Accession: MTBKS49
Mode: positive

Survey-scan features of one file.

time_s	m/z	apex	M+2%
856	381.238	6.8e1	-
856	343.221	6.3e1	-
856	505.340	4.3e1	-
856	732.546	3.5e1	-
856	987.587	3.5e1	-
856	475.333	8.7e1	-
856	884.559	7.0e1	-
856	384.260	6.4e1	-
856	890.518	5.9e1	-
856	910.475	5.0e1	-
856	391.267	5.0e1	-
856	462.224	4.8e1	-
856	997.337	4.6e1	-
856	514.732	4.2e1	-
856	628.465	3.9e1	-
856	662.405	3.3e1	-
857	655.434	1.0e2	-
857	687.287	4.5e1	-
857	951.541	3.6e1	-
857	640.412	3.3e1	-
858	315.192	5.5e1	-
858	992.559	3.9e1	-
858	785.493	3.4e1	-
858	672.276	3.3e1	-
858	143.959	8.4e1	-
858	426.197	5.1e1	-
858	382.247	4.4e1	-
858	563.390	4.4e1	-
858	545.367	3.9e1	-
858	417.193	3.8e1	-
858	753.482	3.7e1	-
858	687.465	3.6e1	-
858	476.336	3.3e1	-
858	543.391	3.2e1	-
859	1002.595	8.6e1	-
859	787.494	5.7e1	-
859	505.349	4.7e1	-
859	981.337	3.3e1	-
859	636.408	3.3e1	-
859	587.401	6.2e1	-
859	382.240	4.8e1	-
860	665.402	5.2e1	-
860	181.122	4.0e1	-
860	521.240	3.7e1	-
860	882.424	3.6e1	-
860	820.465	3.3e1	-
860	557.372	3.2e1	-
861	656.431	3.3e1	-
861	622.274	5.0e1	-
861	741.442	4.0e1	-
861	703.279	3.8e1	-
861	328.262	3.5e1	-
862	800.462	8.5e1	-
862	726.461	7.8e1	-
862	810.513	5.6e1	-
862	689.407	4.3e1	-
862	399.298	3.7e1	-
862	841.529	3.3e1	-
862	889.517	1.3e2	-
862	623.426	3.8e1	-
862	535.384	3.5e1	-
862	733.405	3.4e1	-
863	515.367	1.3e2	-
863	243.881	8.0e1	-
863	829.464	4.7e1	-
863	732.554	3.8e1	-
863	641.426	3.6e1	-
863	461.309	3.2e1	-
863	383.248	5.2e1	-
863	376.169	3.7e1	-
863	471.278	3.3e1	-
864	718.429	6.1e1	-
864	781.531	3.8e1	-
864	991.548	3.5e1	-
864	671.284	9.0e1	-
864	657.274	8.2e1	-
864	727.468	4.1e1	-
865	752.484	9.2e1	-
865	184.986	6.0e1	-
865	391.281	3.8e1	-
865	638.261	3.6e1	-
865	717.409	9.8e1	-
865	533.374	7.3e1	-
865	637.259	4.5e1	-
866	673.286	3.9e1	-
866	102.127	3.6e1	-
866	139.986	3.4e1	-
866	712.450	7.0e1	-
867	736.472	5.6e1	-
867	245.877	4.7e1	-
867	669.263	3.6e1	-
867	513.731	3.4e1	-
868	512.229	4.8e1	-
868	145.955	3.3e1	-
868	781.528	3.7e1	-
869	533.369	6.2e1	-
869	733.386	3.8e1	-
870	670.285	4.7e1	-
870	417.692	5.1e1	-
870	687.288	3.7e1	-
